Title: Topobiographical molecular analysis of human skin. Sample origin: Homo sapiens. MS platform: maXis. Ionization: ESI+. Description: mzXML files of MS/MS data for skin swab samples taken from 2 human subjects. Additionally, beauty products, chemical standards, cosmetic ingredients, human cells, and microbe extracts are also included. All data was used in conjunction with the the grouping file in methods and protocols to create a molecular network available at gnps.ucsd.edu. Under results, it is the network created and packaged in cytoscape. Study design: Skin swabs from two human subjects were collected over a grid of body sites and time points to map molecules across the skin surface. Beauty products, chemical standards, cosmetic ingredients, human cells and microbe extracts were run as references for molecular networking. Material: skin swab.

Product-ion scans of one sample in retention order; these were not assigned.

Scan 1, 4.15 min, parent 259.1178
1. 164.0772	999
2. 189.1551	446
3. 195.0913	446
4. 201.1841	446
5. 207.1387	517
6. 215.0393	482
7. 231.0935	571
8. 240.1055	482
9. 241.1468	446
10. 243.0847	500

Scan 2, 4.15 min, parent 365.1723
1. 97.0282	675
2. 105.0716	675
3. 138.9876	675
4. 143.1034	702
5. 168.0860	729
6. 237.1507	837
7. 243.0985	729
8. 338.1935	729
9. 345.2503	999
10. 349.1961	783

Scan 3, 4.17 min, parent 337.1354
1. 117.0034	255
2. 121.0984	245
3. 151.0758	245
4. 255.1410	275
5. 261.1468	285
6. 266.1346	265
7. 291.1811	285
8. 310.1164	275
9. 335.1833	632
10. 335.2187	999

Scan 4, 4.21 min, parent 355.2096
1. 161.1422	90
2. 165.0935	139
3. 167.0897	108
4. 175.1081	118
5. 214.0809	90
6. 235.1333	999
7. 236.1381	114
8. 254.0378	97
9. 276.1555	97
10. 353.2180	132

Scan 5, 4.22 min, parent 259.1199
1. 106.0443	426
2. 117.0893	409
3. 138.0421	426
4. 139.1152	409
5. 141.0697	426
6. 163.0723	770
7. 164.0809	999
8. 165.1037	426
9. 182.0822	426
10. 230.9664	442

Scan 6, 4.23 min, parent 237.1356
1. 105.0326	411
2. 107.0885	62
3. 115.0750	156
4. 125.0948	101
5. 163.0750	999
6. 164.0776	112
7. 171.0998	59
8. 218.1417	97
9. 227.0558	84
10. 227.1117	57

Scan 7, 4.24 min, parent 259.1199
1. 125.0952	999
2. 143.1057	657
3. 163.1119	657
4. 167.1411	631
5. 207.1443	736
6. 227.0518	710
7. 228.0957	710
8. 236.0495	710
9. 236.1204	789
10. 245.0745	683

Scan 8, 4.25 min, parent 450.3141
1. 187.0769	179
2. 225.1098	137
3. 227.1293	445
4. 233.0780	187
5. 245.1368	999
6. 251.1217	171
7. 397.2240	325
8. 412.2785	137
9. 415.2332	999
10. 416.2359	275

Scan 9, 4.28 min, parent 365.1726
1. 107.0515	758
2. 133.0720	603
3. 133.1014	465
4. 258.1029	500
5. 285.1526	569
6. 311.2200	707
7. 331.1838	654
8. 347.1852	862
9. 363.1710	999
10. 363.2155	758

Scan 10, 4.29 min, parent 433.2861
1. 125.0951	83
2. 171.1027	138
3. 227.1281	999
4. 228.1304	115
5. 245.1371	537
6. 246.1409	107
7. 397.2225	313
8. 398.2219	98
9. 415.2322	769
10. 416.2358	299

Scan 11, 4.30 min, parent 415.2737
1. 165.0884	443
2. 171.1038	486
3. 181.0474	321
4. 227.1255	999
5. 235.1327	339
6. 363.2436	330
7. 379.2458	443
8. 380.2583	295
9. 397.2198	608
10. 413.1650	287

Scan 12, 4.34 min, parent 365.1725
1. 145.0436	200
2. 164.1166	237
3. 168.0756	222
4. 183.0710	274
5. 193.1161	207
6. 201.0790	237
7. 207.0671	222
8. 230.1483	200
9. 347.2668	215
10. 363.2070	999

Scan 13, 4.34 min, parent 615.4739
1. 183.0690	621
2. 201.0789	237
3. 219.0882	407
4. 237.1012	448
5. 261.1064	148
6. 345.1954	437
7. 363.2044	999
8. 489.3105	651
9. 490.3166	200
10. 613.3344	141

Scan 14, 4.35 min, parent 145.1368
1. 103.0493	125
2. 103.0759	999
3. 104.0778	101
4. 107.0824	125
5. 109.1013	174
6. 115.0747	458
7. 117.0925	569
8. 118.0933	116
9. 119.0989	101
10. 127.1081	111

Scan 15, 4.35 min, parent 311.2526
1. 149.1358	156
2. 187.1450	120
3. 223.1327	242
4. 247.0880	125
5. 275.2002	248
6. 290.1592	117
7. 293.2110	999
8. 294.2125	392
9. 309.1654	122
10. 309.2062	139

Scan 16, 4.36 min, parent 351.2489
1. 135.1144	468
2. 177.0918	569
3. 193.0940	392
4. 195.0968	442
5. 196.1459	367
6. 209.1536	329
7. 229.0828	341
8. 235.1341	329
9. 349.1406	569
10. 349.1952	999

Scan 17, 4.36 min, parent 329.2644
1. 109.0999	188
2. 139.1116	259
3. 149.0594	377
4. 155.1051	280
5. 157.1222	567
6. 211.1337	381
7. 275.2003	368
8. 293.2103	999
9. 294.2129	240
10. 311.2209	415

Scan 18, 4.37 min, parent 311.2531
1. 119.0842	154
2. 139.1093	156
3. 141.0916	181
4. 155.1039	219
5. 265.2119	189
6. 275.2003	345
7. 291.1951	244
8. 293.2113	999
9. 294.2137	302
10. 309.1694	166

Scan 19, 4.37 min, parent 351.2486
1. 95.0872	168
2. 166.1145	188
3. 195.1020	261
4. 198.0210	188
5. 209.0920	181
6. 210.1139	288
7. 311.2096	174
8. 313.0644	174
9. 345.1913	181
10. 349.1980	999

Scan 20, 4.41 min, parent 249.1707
1. 130.0050	373
2. 160.9884	610
3. 165.0885	390
4. 169.1212	423
5. 180.0756	390
6. 189.0593	457
7. 190.0722	423
8. 223.0698	440
9. 235.1737	390
10. 247.1296	999

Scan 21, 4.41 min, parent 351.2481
1. 105.0755	286
2. 119.0598	373
3. 169.0798	494
4. 207.0699	308
5. 229.0938	319
6. 249.1202	329
7. 250.0971	308
8. 315.2458	308
9. 333.2035	527
10. 349.1981	999

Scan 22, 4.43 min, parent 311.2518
1. 139.1122	285
2. 151.1132	343
3. 155.1038	158
4. 177.1276	118
5. 181.1185	134
6. 195.1352	123
7. 275.1994	390
8. 293.2096	999
9. 294.2151	276
10. 295.2113	130

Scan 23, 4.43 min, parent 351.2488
1. 108.0557	328
2. 125.0719	342
3. 176.1641	357
4. 187.1503	342
5. 211.1064	400
6. 251.1263	342
7. 281.1736	371
8. 331.1911	457
9. 335.2213	342
10. 349.1977	999

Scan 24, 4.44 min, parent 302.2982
1. 149.1382	98
2. 208.1374	94
3. 225.1445	140
4. 234.2225	88
5. 236.2353	211
6. 259.2095	104
7. 266.2483	999
8. 267.1931	101
9. 267.2524	254
10. 284.2614	120

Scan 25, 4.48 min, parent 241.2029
1. 105.0324	386
2. 106.0357	143
3. 107.0883	175
4. 109.1041	65
5. 125.0930	211
6. 143.1069	94
7. 163.0753	999
8. 164.0778	129
9. 213.1163	98
10. 214.1160	94

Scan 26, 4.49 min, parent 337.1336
1. 105.0327	276
2. 161.1382	287
3. 185.0754	266
4. 192.1227	298
5. 209.1179	266
6. 223.1263	319
7. 233.1656	308
8. 330.1970	298
9. 335.1843	734
10. 335.2178	999

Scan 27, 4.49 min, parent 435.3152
1. 171.1186	210
2. 207.1043	201
3. 222.1058	227
4. 237.1140	210
5. 261.1412	394
6. 348.1976	235
7. 350.2040	210
8. 377.1283	302
9. 433.2123	269
10. 433.2553	999

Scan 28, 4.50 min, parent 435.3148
1. 107.0844	152
2. 133.0987	152
3. 143.1105	134
4. 151.1115	184
5. 245.1400	139
6. 343.2239	148
7. 381.2905	139
8. 416.2587	175
9. 433.2549	999
10. 433.3000	184

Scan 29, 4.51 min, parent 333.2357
1. 105.0338	160
2. 125.0964	136
3. 149.0601	999
4. 149.1187	83
5. 150.0618	186
6. 255.1059	80
7. 263.1071	86
8. 277.1761	77
9. 299.1901	115
10. 319.1589	83

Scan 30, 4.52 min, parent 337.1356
1. 143.1009	532
2. 160.1166	466
3. 177.1313	449
4. 205.1602	416
5. 283.1684	449
6. 305.1709	500
7. 319.1919	766
8. 319.2310	433
9. 335.1776	999
10. 335.2121	633

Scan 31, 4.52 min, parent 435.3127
1. 215.0281	519
2. 227.1267	769
3. 269.1595	519
4. 278.1851	500
5. 291.2282	500
6. 333.1951	711
7. 349.4154	500
8. 399.2269	576
9. 433.2126	999
10. 433.2528	980

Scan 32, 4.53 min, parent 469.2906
1. 111.0797	430
2. 151.0357	461
3. 155.0846	430
4. 163.1144	707
5. 202.1016	399
6. 225.1444	446
7. 261.1083	999
8. 435.1242	446
9. 451.2617	415
10. 467.2524	692

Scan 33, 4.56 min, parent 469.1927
1. 163.1089	299
2. 183.1038	310
3. 193.1272	299
4. 237.1476	299
5. 261.1105	999
6. 345.1914	379
7. 435.2720	402
8. 453.3322	425
9. 466.2504	310
10. 467.2468	413

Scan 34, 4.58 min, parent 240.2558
1. 105.0335	999
2. 106.0357	154
3. 123.1162	107
4. 161.0969	107
5. 163.0740	845
6. 164.0777	351
7. 165.0835	103
8. 203.1404	182
9. 222.0614	99
10. 230.1153	111

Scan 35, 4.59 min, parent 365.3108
1. 115.0608	682
2. 116.0654	658
3. 134.0464	755
4. 165.0528	999
5. 191.1028	999
6. 215.1413	658
7. 243.1048	658
8. 286.1980	707
9. 334.1615	926
10. 363.2497	755

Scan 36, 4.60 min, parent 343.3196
1. 105.0327	234
2. 149.0945	66
3. 163.0751	399
4. 164.0769	114
5. 167.1074	66
6. 169.1238	71
7. 183.1716	66
8. 240.2320	999
9. 241.2357	218
10. 314.2124	61

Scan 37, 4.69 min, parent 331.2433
1. 125.0956	189
2. 143.1052	150
3. 149.0598	999
4. 150.0615	109
5. 171.1022	786
6. 189.1128	548
7. 190.1138	99
8. 279.1952	637
9. 280.1994	108
10. 295.1886	117

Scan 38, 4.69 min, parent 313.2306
1. 105.0317	311
2. 125.0970	300
3. 141.0936	127
4. 149.0594	999
5. 150.0607	208
6. 153.0936	297
7. 249.1832	127
8. 251.2000	148
9. 279.1947	660
10. 293.1660	127

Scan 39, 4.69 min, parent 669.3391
1. 153.0783	692
2. 154.0811	826
3. 169.1059	788
4. 170.1080	634
5. 353.1960	596
6. 365.1317	826
7. 649.3245	596
8. 666.4003	999
9. 667.3496	903
10. 667.3678	634

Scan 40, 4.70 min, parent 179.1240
1. 121.1102	185
2. 123.0440	881
3. 131.9712	185
4. 133.0171	192
5. 147.0460	229
6. 161.0957	999
7. 162.0979	185
8. 163.1578	185
9. 165.0784	192
10. 173.0457	200

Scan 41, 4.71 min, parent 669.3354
1. 119.0859	845
2. 143.0846	974
3. 169.1015	871
4. 180.0891	999
5. 288.2894	922
6. 316.2886	845
7. 326.1593	820
8. 337.1067	871
9. 353.2340	999
10. 514.1954	922

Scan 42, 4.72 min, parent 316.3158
1. 105.0341	188
2. 125.0958	52
3. 149.0591	862
4. 150.0608	82
5. 183.1003	95
6. 197.1908	57
7. 250.2513	211
8. 280.2631	999
9. 281.2662	194
10. 298.2699	114

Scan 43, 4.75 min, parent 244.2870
1. 117.0228	354
2. 128.0290	419
3. 145.0842	999
4. 149.0922	403
5. 176.1116	387
6. 183.7956	451
7. 210.0651	419
8. 211.1298	548
9. 219.0878	387
10. 226.1781	564

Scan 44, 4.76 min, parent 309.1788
1. 133.0645	902
2. 137.0581	717
3. 147.1197	582
4. 161.0580	756
5. 162.0657	601
6. 193.1236	689
7. 235.0770	582
8. 267.1027	854
9. 289.1807	999
10. 291.1925	999

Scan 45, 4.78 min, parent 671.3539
1. 100.8969	258
2. 272.2578	273
3. 337.1039	281
4. 344.1209	250
5. 349.1963	242
6. 365.1327	305
7. 389.2599	265
8. 429.2507	265
9. 669.2731	999
10. 669.3643	328

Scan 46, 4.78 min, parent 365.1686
1. 152.1079	621
2. 197.1155	756
3. 239.1113	675
4. 247.1252	756
5. 254.1034	648
6. 259.0719	729
7. 345.2579	837
8. 363.1736	999
9. 363.2115	675
10. 363.2875	675

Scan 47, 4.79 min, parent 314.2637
1. 105.0320	398
2. 139.0767	119
3. 149.0581	999
4. 150.0623	212
5. 161.1297	144
6. 178.9967	119
7. 183.1006	190
8. 257.0955	119
9. 277.1780	114
10. 295.2290	119

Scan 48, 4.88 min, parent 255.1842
1. 107.0850	187
2. 133.1042	115
3. 135.1146	106
4. 145.1050	111
5. 163.0740	336
6. 163.1115	553
7. 176.0719	119
8. 209.1190	421
9. 210.1227	196
10. 227.1266	999

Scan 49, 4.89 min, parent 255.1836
1. 105.0338	344
2. 121.0999	186
3. 135.1160	205
4. 145.1047	150
5. 163.0752	999
6. 163.1110	525
7. 181.1217	336
8. 209.1183	592
9. 227.1267	892
10. 253.1415	221

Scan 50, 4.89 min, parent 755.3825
1. 91.0535	999
2. 155.0901	507
3. 158.1052	623
4. 169.0998	811
5. 249.1466	550
6. 395.1783	492
7. 439.1734	478
8. 455.1993	579
9. 515.2342	521
10. 752.3716	492

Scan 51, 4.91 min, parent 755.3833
1. 143.0884	719
2. 195.1106	899
3. 253.1545	999
4. 329.1750	639
5. 335.2125	739
6. 395.1760	739
7. 417.2150	739
8. 435.2294	719
9. 600.8033	659
10. 616.3126	918

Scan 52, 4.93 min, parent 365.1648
1. 103.0492	269
2. 243.0999	298
3. 276.1516	288
4. 299.1536	298
5. 320.1649	259
6. 347.1950	327
7. 348.2536	999
8. 349.2602	317
9. 363.1752	307
10. 363.2108	346

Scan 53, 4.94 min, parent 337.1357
1. 125.0986	200
2. 151.1139	229
3. 190.1133	266
4. 211.0962	340
5. 303.1544	244
6. 319.1849	333
7. 320.1933	222
8. 321.1652	207
9. 335.1823	422
10. 335.2199	999

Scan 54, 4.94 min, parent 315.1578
1. 105.0333	201
2. 149.0592	999
3. 150.0646	167
4. 171.1031	115
5. 189.1129	219
6. 280.2631	70
7. 295.0854	70
8. 296.1760	72
9. 297.2099	70
10. 298.2735	139

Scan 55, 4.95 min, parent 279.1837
1. 95.0504	707
2. 133.1019	682
3. 147.1151	902
4. 163.1475	707
5. 164.1344	682
6. 189.1140	877
7. 227.1058	682
8. 229.0877	731
9. 261.1433	804
10. 277.1803	999

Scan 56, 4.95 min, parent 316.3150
1. 105.0319	314
2. 109.1041	76
3. 122.0946	71
4. 125.0931	104
5. 149.0602	999
6. 171.1047	172
7. 189.1129	170
8. 203.1800	74
9. 280.2665	76
10. 298.2751	109

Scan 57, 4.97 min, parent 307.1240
1. 107.0988	794
2. 125.0570	999
3. 183.1759	820
4. 189.1276	743
5. 194.1065	717
6. 258.7167	743
7. 273.1826	717
8. 289.1720	922
9. 305.1277	794
10. 305.1737	820

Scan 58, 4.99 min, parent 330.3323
1. 105.0328	336
2. 125.0958	116
3. 149.0608	999
4. 150.0647	108
5. 156.0618	124
6. 189.1198	112
7. 264.2687	140
8. 279.2359	148
9. 293.2058	200
10. 294.2783	272

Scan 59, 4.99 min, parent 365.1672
1. 119.0859	253
2. 142.0919	166
3. 183.1760	160
4. 210.1145	173
5. 234.1960	193
6. 240.9751	160
7. 263.1459	166
8. 348.2526	999
9. 349.2591	280
10. 363.1855	200

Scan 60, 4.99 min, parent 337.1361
1. 201.1638	228
2. 234.1169	194
3. 264.1208	174
4. 267.0566	174
5. 294.1285	168
6. 294.2137	174
7. 306.2071	168
8. 317.2175	248
9. 335.1938	362
10. 335.2197	999

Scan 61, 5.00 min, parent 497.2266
1. 95.0873	250
2. 135.0774	250
3. 144.0898	250
4. 149.0616	287
5. 209.1554	314
6. 229.7987	259
7. 261.1086	999
8. 443.3055	370
9. 479.2675	296
10. 494.2668	259

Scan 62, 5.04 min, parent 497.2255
1. 223.1291	386
2. 261.1081	999
3. 271.1727	386
4. 445.3331	623
5. 462.3172	337
6. 463.3313	366
7. 464.3091	307
8. 477.2906	376
9. 495.2658	415
10. 495.2988	396

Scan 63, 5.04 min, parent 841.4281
1. 157.0992	749
2. 178.0986	699
3. 221.1315	999
4. 434.6722	824
5. 493.2957	724
6. 506.1918	850
7. 526.3127	774
8. 541.2313	824
9. 627.2847	724
10. 824.4833	699

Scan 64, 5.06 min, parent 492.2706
1. 105.0327	519
2. 117.0909	395
3. 149.0226	109
4. 149.0593	999
5. 150.0647	112
6. 189.1277	179
7. 193.0858	562
8. 265.1034	97
9. 341.1009	577
10. 342.1082	231

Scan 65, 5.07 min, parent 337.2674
1. 107.0886	510
2. 149.0920	489
3. 187.1069	637
4. 195.0801	552
5. 215.0712	531
6. 290.2147	595
7. 296.1144	595
8. 306.1512	552
9. 334.2340	531
10. 335.2172	999

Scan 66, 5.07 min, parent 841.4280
1. 121.0656	766
2. 129.0694	906
3. 131.0874	999
4. 221.1300	837
5. 227.0549	697
6. 280.1751	837
7. 281.1540	766
8. 482.2175	837
9. 669.3657	744
10. 694.9093	744

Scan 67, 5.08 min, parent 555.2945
1. 117.0703	551
2. 121.1026	414
3. 131.0841	999
4. 209.1639	333
5. 496.2104	367
6. 517.3066	402
7. 519.3231	333
8. 522.3041	402
9. 523.3594	827
10. 553.3273	448

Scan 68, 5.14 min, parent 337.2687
1. 106.0745	268
2. 163.1501	319
3. 165.1217	288
4. 179.1154	330
5. 191.1154	309
6. 215.1851	278
7. 281.2179	268
8. 297.0973	268
9. 301.2207	299
10. 335.2145	999

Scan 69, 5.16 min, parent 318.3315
1. 105.0335	72
2. 106.0827	125
3. 120.0512	72
4. 149.0605	101
5. 162.0700	78
6. 181.1552	75
7. 270.2863	75
8. 300.2871	113
9. 301.2922	125
10. 316.3213	999

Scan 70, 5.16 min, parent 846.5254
1. 119.0855	474
2. 120.0885	52
3. 135.0806	155
4. 281.1375	65
5. 415.2110	999
6. 416.2141	249
7. 417.2163	45
8. 432.2382	227
9. 433.2415	90
10. 437.1925	358

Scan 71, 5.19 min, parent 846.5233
1. 111.0427	73
2. 119.0855	519
3. 120.0895	98
4. 135.0804	216
5. 281.1378	81
6. 415.2115	999
7. 416.2150	304
8. 432.2355	220
9. 433.2377	75
10. 437.1944	908

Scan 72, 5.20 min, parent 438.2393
1. 109.0634	832
2. 127.1116	999
3. 130.0481	766
4. 165.0247	799
5. 206.1212	766
6. 250.2577	799
7. 306.1862	966
8. 339.1816	832
9. 341.1068	899
10. 405.2449	799

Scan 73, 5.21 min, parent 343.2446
1. 99.0811	75
2. 105.0334	219
3. 155.1059	152
4. 163.0753	999
5. 164.0804	105
6. 171.1006	256
7. 189.1055	77
8. 209.1178	155
9. 227.1313	127
10. 325.1990	144

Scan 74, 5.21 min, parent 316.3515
1. 105.0327	292
2. 106.0362	115
3. 106.0852	130
4. 147.1200	75
5. 149.0596	999
6. 150.0623	199
7. 265.1300	81
8. 268.1267	81
9. 279.2343	118
10. 283.1874	98

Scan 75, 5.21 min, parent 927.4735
1. 157.0960	540
2. 169.0980	540
3. 365.2263	662
4. 437.1961	891
5. 507.2420	702
6. 511.3362	675
7. 567.2626	635
8. 747.3344	567
9. 923.0176	999
10. 924.0180	675

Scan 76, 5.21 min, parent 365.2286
1. 91.0535	761
2. 105.0312	642
3. 119.0881	571
4. 153.0954	618
5. 202.1046	594
6. 203.1065	594
7. 249.1486	999
8. 251.1612	594
9. 329.2511	927
10. 349.2314	618

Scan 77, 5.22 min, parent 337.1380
1. 123.1184	90
2. 125.0942	75
3. 151.0725	84
4. 156.0892	69
5. 181.0777	69
6. 194.0873	81
7. 221.1172	72
8. 275.2021	115
9. 321.1621	69
10. 335.2185	999

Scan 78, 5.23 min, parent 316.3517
1. 105.0335	253
2. 105.0756	56
3. 106.0500	60
4. 106.0848	103
5. 149.0591	999
6. 150.0587	111
7. 151.0664	86
8. 191.1484	56
9. 279.2306	60
10. 283.1909	80

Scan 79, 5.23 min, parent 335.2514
1. 106.0336	652
2. 149.0619	999
3. 150.0624	706
4. 153.0919	435
5. 183.0684	293
6. 225.0700	369
7. 229.1541	369
8. 254.0845	326
9. 333.1691	304
10. 333.2032	348

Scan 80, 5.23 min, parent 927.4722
1. 117.0723	478
2. 119.0841	608
3. 167.0841	391
4. 201.1249	467
5. 305.1882	488
6. 365.2163	619
7. 366.2154	456
8. 747.3226	434
9. 923.0119	999
10. 924.0144	684

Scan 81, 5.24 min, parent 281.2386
1. 91.0592	174
2. 134.1017	157
3. 138.1427	174
4. 151.0749	157
5. 181.0739	157
6. 243.2100	219
7. 263.2008	999
8. 264.2010	247
9. 279.1594	253
10. 279.2351	219

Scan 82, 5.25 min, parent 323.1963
1. 109.1000	76
2. 121.0642	109
3. 133.0643	77
4. 147.0742	61
5. 151.0706	88
6. 161.0601	77
7. 176.0819	69
8. 259.1703	64
9. 321.1076	999
10. 321.2029	499

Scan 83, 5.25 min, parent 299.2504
1. 105.0342	266
2. 151.1116	63
3. 163.0751	464
4. 257.2465	82
5. 263.2001	297
6. 264.2050	102
7. 265.2045	53
8. 279.2370	102
9. 281.2104	999
10. 282.2150	179

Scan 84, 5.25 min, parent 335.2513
1. 105.0341	799
2. 109.0626	745
3. 132.9666	436
4. 149.0598	999
5. 150.0614	781
6. 195.0497	436
7. 207.1072	454
8. 280.2377	581
9. 319.2265	690
10. 333.2018	981

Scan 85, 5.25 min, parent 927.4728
1. 131.0882	514
2. 247.9314	302
3. 305.1915	337
4. 507.2343	345
5. 567.2556	323
6. 568.2535	422
7. 678.9737	366
8. 687.3087	337
9. 923.0095	999
10. 924.0200	464

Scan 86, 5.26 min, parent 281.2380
1. 107.0832	586
2. 147.0670	345
3. 151.1122	402
4. 153.0987	333
5. 182.1012	345
6. 218.0824	333
7. 223.1331	333
8. 247.1721	655
9. 263.1961	999
10. 279.2326	459

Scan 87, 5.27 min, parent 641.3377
1. 102.0647	587
2. 105.0322	587
3. 107.0834	565
4. 117.0701	739
5. 143.0836	739
6. 199.1524	912
7. 221.1438	608
8. 261.1114	587
9. 575.1177	587
10. 639.3536	999

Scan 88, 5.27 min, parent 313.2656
1. 105.0334	406
2. 149.0599	999
3. 153.0937	222
4. 163.0754	160
5. 276.2037	137
6. 277.2182	258
7. 281.2072	133
8. 293.2090	137
9. 295.2257	500
10. 296.2265	148

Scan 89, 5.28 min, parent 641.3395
1. 107.0866	710
2. 129.0734	512
3. 131.0864	512
4. 145.1037	578
5. 149.0581	617
6. 157.1021	999
7. 289.1015	486
8. 323.1892	473
9. 329.1719	512
10. 639.3587	710

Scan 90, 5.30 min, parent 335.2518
1. 105.0307	416
2. 149.0589	566
3. 150.0638	616
4. 151.0654	616
5. 163.1172	416
6. 171.1364	416
7. 189.0923	416
8. 277.1848	466
9. 293.8881	466
10. 333.2028	999

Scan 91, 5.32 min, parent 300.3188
1. 252.2684	116
2. 253.2751	35
3. 264.2664	55
4. 281.2097	47
5. 282.2789	999
6. 283.2813	189
7. 284.2837	32

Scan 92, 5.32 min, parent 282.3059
1. 123.1162	806
2. 141.0888	741
3. 146.1089	870
4. 147.0646	741
5. 185.9638	935
6. 190.0806	903
7. 207.0959	999
8. 252.2659	838
9. 267.1932	773
10. 279.1354	870

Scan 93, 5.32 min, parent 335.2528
1. 107.0496	321
2. 142.0754	276
3. 149.0613	620
4. 191.1155	299
5. 193.1218	494
6. 203.1037	310
7. 215.1735	287
8. 315.1967	299
9. 317.2134	482
10. 333.2046	999

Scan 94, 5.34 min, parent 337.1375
1. 127.1083	91
2. 149.0601	131
3. 155.1443	98
4. 171.0793	87
5. 173.0850	98
6. 231.1119	94
7. 249.2146	91
8. 294.1794	91
9. 321.1694	91
10. 335.2186	999

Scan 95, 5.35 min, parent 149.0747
1. 105.0084	66
2. 105.0332	999
3. 106.0356	226
4. 117.9388	55
5. 130.0006	69
6. 130.0800	61
7. 133.9614	61
8. 135.9803	52
9. 138.0587	55

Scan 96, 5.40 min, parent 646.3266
1. 105.0334	117
2. 149.0597	778
3. 150.0630	49
4. 315.1227	221
5. 316.1264	46
6. 332.1495	67
7. 337.1049	999

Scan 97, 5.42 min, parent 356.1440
1. 105.0340	265
2. 133.0974	63
3. 149.0600	999
4. 163.0725	69
5. 267.0468	61
6. 321.2401	101
7. 328.1950	57
8. 339.2522	63
9. 340.2565	71
10. 354.0872	67

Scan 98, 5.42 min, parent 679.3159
1. 337.1030	622
2. 338.1098	134
3. 363.1741	60
4. 363.2082	55
5. 365.1363	999
6. 365.1898	48
7. 365.2271	59
8. 366.1403	334
9. 367.2208	72
10. 677.4218	81

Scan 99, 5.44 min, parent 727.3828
1. 131.0858	603
2. 159.0970	539
3. 171.1183	523
4. 225.1651	825
5. 285.1821	682
6. 337.0974	523
7. 355.2343	492
8. 416.0641	777
9. 434.0764	999
10. 647.3076	507

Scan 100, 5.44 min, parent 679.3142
1. 337.1040	706
2. 338.1060	241
3. 361.2324	94
4. 365.1350	999
5. 365.1930	118
6. 365.2390	80
7. 366.1390	357
8. 554.1929	76
9. 676.4199	80
10. 677.3967	161

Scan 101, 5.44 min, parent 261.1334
1. 125.0960	999
2. 131.0842	634
3. 153.0881	682
4. 161.1299	658
5. 168.0990	780
6. 171.1010	853
7. 189.1197	658
8. 191.1760	682
9. 199.1476	682
10. 225.1477	926

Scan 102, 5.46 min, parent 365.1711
1. 93.0758	608
2. 128.1167	490
3. 147.1153	490
4. 149.0597	451
5. 191.0358	470
6. 191.1430	745
7. 199.1391	451
8. 282.2327	549
9. 363.2083	999
10. 363.2537	901

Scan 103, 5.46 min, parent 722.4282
1. 133.1021	306
2. 225.1606	403
3. 285.1811	641
4. 337.2356	425
5. 345.2083	589
6. 405.2250	477
7. 407.2377	328
8. 585.2978	313
9. 645.3127	999
10. 646.3116	492

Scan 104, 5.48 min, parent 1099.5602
1. 107.0887	999
2. 117.0711	905
3. 129.0705	848
4. 145.1036	811
5. 216.0933	679
6. 258.1353	679
7. 479.2721	716
8. 559.2819	679
9. 1039.4260	980
10. 1095.5028	698

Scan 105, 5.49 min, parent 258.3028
1. 105.0363	250
2. 163.0751	999
3. 164.0845	273
4. 179.1751	261
5. 195.1081	341
6. 220.2223	273
7. 228.1140	261
8. 240.2295	386
9. 242.1402	307
10. 256.2634	261

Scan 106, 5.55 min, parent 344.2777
1. 95.0912	90
2. 105.0327	682
3. 163.0744	999
4. 164.0788	143
5. 165.0820	136
6. 169.1549	84
7. 172.9411	84
8. 191.1457	87
9. 193.1198	181
10. 291.1982	268

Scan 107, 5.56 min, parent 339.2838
1. 143.0677	30
2. 163.0748	51
3. 198.0547	39
4. 217.0764	34
5. 293.2272	32
6. 299.1787	33
7. 318.7295	37
8. 336.3387	32
9. 337.1047	999
10. 337.2309	63

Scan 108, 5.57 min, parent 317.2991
1. 105.0338	474
2. 111.1169	129
3. 149.0595	999
4. 150.0631	214
5. 155.1392	165
6. 161.1331	152
7. 253.2478	183
8. 263.2325	193
9. 279.2299	121
10. 281.2464	327

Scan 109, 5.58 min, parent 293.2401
1. 95.0503	255
2. 95.0872	211
3. 109.1041	191
4. 149.0982	259
5. 151.1151	183
6. 163.1120	271
7. 223.1323	951
8. 257.1905	207
9. 275.1993	999
10. 277.2142	274

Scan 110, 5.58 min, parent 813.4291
1. 129.0730	452
2. 133.0978	999
3. 145.0987	583
4. 159.1125	428
5. 209.1295	500
6. 251.1768	666
7. 311.2063	416
8. 393.2044	583
9. 514.2510	452
10. 732.3467	690

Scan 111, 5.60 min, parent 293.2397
1. 119.0867	266
2. 151.1120	999
3. 152.1162	246
4. 163.1111	353
5. 177.1249	333
6. 223.1324	471
7. 247.2055	369
8. 275.1998	927
9. 277.2139	343
10. 291.1928	266

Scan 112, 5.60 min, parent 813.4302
1. 92.0505	410
2. 157.1020	793
3. 167.0861	452
4. 195.1139	534
5. 251.1803	999
6. 263.1234	493
7. 311.2014	643
8. 433.2479	971
9. 454.2372	452
10. 513.2444	506

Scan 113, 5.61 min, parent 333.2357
1. 99.0837	37
2. 105.0340	244
3. 106.0434	40
4. 126.1014	42
5. 149.0589	999
6. 150.0619	113
7. 279.2310	41
8. 289.1591	35
9. 314.6886	47
10. 315.1903	102

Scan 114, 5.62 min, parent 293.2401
1. 121.1006	97
2. 151.1121	999
3. 161.0919	97
4. 165.1268	123
5. 191.1429	97
6. 193.1245	97
7. 229.1937	125
8. 247.2028	133
9. 257.1832	118
10. 275.2010	521

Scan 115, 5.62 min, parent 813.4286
1. 117.0696	587
2. 129.0672	507
3. 141.0676	650
4. 173.1373	745
5. 251.1830	999
6. 337.1086	587
7. 454.2304	602
8. 513.2435	761
9. 732.3439	745
10. 811.4656	507

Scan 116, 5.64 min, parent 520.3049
1. 105.0326	371
2. 106.0349	118
3. 117.0913	191
4. 155.1036	131
5. 163.0749	999
6. 164.0840	158
7. 221.1226	164
8. 239.1240	128
9. 265.1050	174
10. 323.1532	135

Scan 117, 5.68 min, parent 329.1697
1. 105.0339	304
2. 119.0489	298
3. 120.0498	120
4. 149.0595	999
5. 163.0736	223
6. 171.1052	81
7. 275.2086	93
8. 277.2113	84
9. 279.1479	84
10. 293.2113	78

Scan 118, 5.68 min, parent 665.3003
1. 175.0892	82
2. 179.0313	75
3. 271.7528	77
4. 321.1666	88
5. 337.1033	340
6. 338.1013	106
7. 351.1190	999
8. 352.1225	335
9. 365.1325	80
10. 663.3915	85
